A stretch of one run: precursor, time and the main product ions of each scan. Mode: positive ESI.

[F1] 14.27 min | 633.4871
strong (>30%): 630.516 631.529 633.487
medium (5-30%): 81.069 169.002 201.165 219.205 615.541 618.624 631.470

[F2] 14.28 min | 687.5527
strong (>30%): 685.539 687.553
weak (<5%): 93.069 101.070 311.265 645.437 667.470 671.762 684.549 684.631

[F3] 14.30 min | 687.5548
strong (>30%): 685.541 687.554
medium (5-30%): 684.549
weak (<5%): 101.070 151.129 223.133 487.411 546.420 601.618 685.313

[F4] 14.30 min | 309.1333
strong (>30%): 123.114 282.171 289.262 307.267

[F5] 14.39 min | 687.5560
strong (>30%): 687.555
medium (5-30%): 684.557 685.543
weak (<5%): 106.065 173.089 263.165 545.414 641.560 685.427 685.477

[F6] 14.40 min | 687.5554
strong (>30%): 687.552
medium (5-30%): 685.540
weak (<5%): 224.133 263.162 325.227 487.334 667.781 683.559 684.563 685.136

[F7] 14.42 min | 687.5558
strong (>30%): 687.554
medium (5-30%): 685.537
weak (<5%): 101.069 244.127 263.164 447.388 448.393 684.566 684.636 685.808

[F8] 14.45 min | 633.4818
strong (>30%): 631.525 633.484
medium (5-30%): 264.273 267.141 321.246 324.210 330.271 630.517 631.339
weak (<5%): 268.306

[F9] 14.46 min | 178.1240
strong (>30%): 178.121
medium (5-30%): 91.054 111.091 136.087 161.107

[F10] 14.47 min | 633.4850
strong (>30%): 631.526 633.481
medium (5-30%): 241.118 267.136 630.519 631.473
weak (<5%): 295.168 324.206 618.617 631.408

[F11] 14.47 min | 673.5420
strong (>30%): 671.525 673.537
medium (5-30%): 120.965 282.169 633.491 634.487 670.484 670.569
weak (<5%): 187.149 215.158

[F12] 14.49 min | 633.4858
strong (>30%): 631.529 633.485
medium (5-30%): 630.516 631.467
weak (<5%): 227.101 241.124 321.238 326.222 631.421 631.589

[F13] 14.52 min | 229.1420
strong (>30%): 229.143
medium (5-30%): 90.053 111.057 137.987 149.072 163.964 169.086 189.107

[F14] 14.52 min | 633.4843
strong (>30%): 631.530 633.485
medium (5-30%): 241.118 267.135 324.201 630.518
weak (<5%): 227.096 268.301 326.215 631.417

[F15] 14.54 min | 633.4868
strong (>30%): 631.527 633.484
medium (5-30%): 324.205 326.219 630.520
weak (<5%): 227.102 267.132 615.536 629.509 631.444

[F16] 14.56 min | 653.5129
strong (>30%): 653.514
medium (5-30%): 345.247 346.251 651.578 651.710
weak (<5%): 247.173 287.149 344.234 617.547 651.437

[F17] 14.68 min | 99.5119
strong (>30%): 97.009
medium (5-30%): 78.999 87.003 88.005 89.001 90.946 96.008 98.008
weak (<5%): 85.033 92.997

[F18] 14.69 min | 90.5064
strong (>30%): 77.999 87.004 88.004 89.001
medium (5-30%): 78.996 79.015 87.108

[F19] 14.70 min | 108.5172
strong (>30%): 87.002 96.008 98.013
medium (5-30%): 77.996 78.041 86.005 97.009 99.014 105.012 106.014

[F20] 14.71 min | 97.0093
strong (>30%): 87.003 97.009
medium (5-30%): 85.946 86.006 90.003 94.010

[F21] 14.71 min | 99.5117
strong (>30%): 88.003 97.009
medium (5-30%): 78.998 87.003 89.001 96.010 98.007
weak (<5%): 74.934 87.077 90.946

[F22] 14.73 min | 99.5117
strong (>30%): 87.003 88.004 96.008 97.009
medium (5-30%): 77.998 79.001 88.022 89.066 97.029 98.008

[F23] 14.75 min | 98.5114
strong (>30%): 86.006 87.004 88.005 96.008 97.009
medium (5-30%): 74.935 78.002 90.947 95.009 96.988

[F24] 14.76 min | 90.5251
strong (>30%): 87.004 88.004
medium (5-30%): 77.997 79.017
weak (<5%): 77.010 84.947

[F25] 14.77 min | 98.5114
strong (>30%): 87.005 88.003 96.007 97.009
medium (5-30%): 77.996 78.997 88.018 90.950 95.010

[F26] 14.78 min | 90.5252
strong (>30%): 87.003
medium (5-30%): 77.998 79.017 88.001 88.023 89.003
weak (<5%): 78.031 82.995 85.001 89.025

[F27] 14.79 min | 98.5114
strong (>30%): 87.003 88.003 96.010 97.009
medium (5-30%): 77.996 81.032 86.026 95.014

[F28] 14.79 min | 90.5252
strong (>30%): 87.003
medium (5-30%): 77.997 79.021 88.007 88.023
weak (<5%): 81.935 86.908 87.064 89.000

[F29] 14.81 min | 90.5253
strong (>30%): 87.003
medium (5-30%): 74.997 79.017 88.005 88.022
weak (<5%): 79.066 79.112 89.001

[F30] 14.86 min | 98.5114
strong (>30%): 87.003 96.009
medium (5-30%): 77.998 86.007 90.950
weak (<5%): 86.966 87.065 88.022 95.011 97.006

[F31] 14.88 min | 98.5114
strong (>30%): 87.003 96.008
medium (5-30%): 77.997 97.011
weak (<5%): 79.000 79.997 87.120 88.004 90.948 95.011

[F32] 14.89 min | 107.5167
strong (>30%): 93.019
medium (5-30%): 75.007 80.012 84.016 85.974 86.004 95.010 97.992 105.014 105.029

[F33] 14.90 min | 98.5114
strong (>30%): 87.003 96.009
medium (5-30%): 77.997
weak (<5%): 86.005 88.002 88.025 88.980 94.938 95.012 97.002

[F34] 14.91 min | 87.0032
strong (>30%): 84.014
medium (5-30%): 75.006 76.997 87.001

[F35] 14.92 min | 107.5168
strong (>30%): 84.013 86.005 93.021
medium (5-30%): 77.995 79.001 82.978 87.003 89.962 95.011 96.010

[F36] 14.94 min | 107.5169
strong (>30%): 86.005 93.019
medium (5-30%): 84.016 87.004 89.113 95.010 95.112 96.006
weak (<5%): 96.024 102.023

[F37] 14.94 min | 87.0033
strong (>30%): 87.003
medium (5-30%): 77.998
weak (<5%): 82.995 84.958

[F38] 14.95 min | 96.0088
strong (>30%): 87.003 96.010
medium (5-30%): 86.006 90.947
weak (<5%): 85.009

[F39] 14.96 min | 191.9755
strong (>30%): 164.985
medium (5-30%): 116.960 121.964 132.960 146.974 148.988 149.007 153.981 162.991 167.023

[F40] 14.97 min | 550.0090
strong (>30%): 526.992 527.492
medium (5-30%): 115.961 133.973 185.957 229.923 307.861 424.656 525.995 527.997

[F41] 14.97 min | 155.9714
strong (>30%): 90.947 111.982 113.964 131.975 132.959 135.945 150.972 151.970
medium (5-30%): 142.956 155.972

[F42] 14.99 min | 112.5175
strong (>30%): 88.003 90.947 97.008 99.014
medium (5-30%): 87.003 96.007 98.006 99.948 100.011 100.944

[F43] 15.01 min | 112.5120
strong (>30%): 87.004 90.947 96.009 97.009 100.943
medium (5-30%): 98.007 99.012 99.950 106.013 108.960

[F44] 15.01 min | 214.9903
strong (>30%): 132.960 149.961 150.968 191.971 209.981
medium (5-30%): 84.958 108.914 172.980 173.962 192.991

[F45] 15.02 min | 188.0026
strong (>30%): 113.964 118.942 164.985
medium (5-30%): 118.968 128.951 132.965 162.991 164.031 165.991 181.954

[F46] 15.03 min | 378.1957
strong (>30%): 335.170 337.178 355.194
medium (5-30%): 105.068 127.997 138.983 335.135 336.167 353.188 356.197

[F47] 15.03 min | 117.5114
strong (>30%): 76.929 99.947 104.015 115.942 115.964
medium (5-30%): 88.074 96.000 97.002 98.974 108.961

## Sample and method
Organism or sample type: Mus musculus
Acquired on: maXis
Material: feces
Treatment: high-fat diet
Strain: C57Bl/6
Health: obese no IgA
Antibiotics: none
Extract: ethanol-water (9:1)
Time: 11 months
Genotype: Iga knockout
Method: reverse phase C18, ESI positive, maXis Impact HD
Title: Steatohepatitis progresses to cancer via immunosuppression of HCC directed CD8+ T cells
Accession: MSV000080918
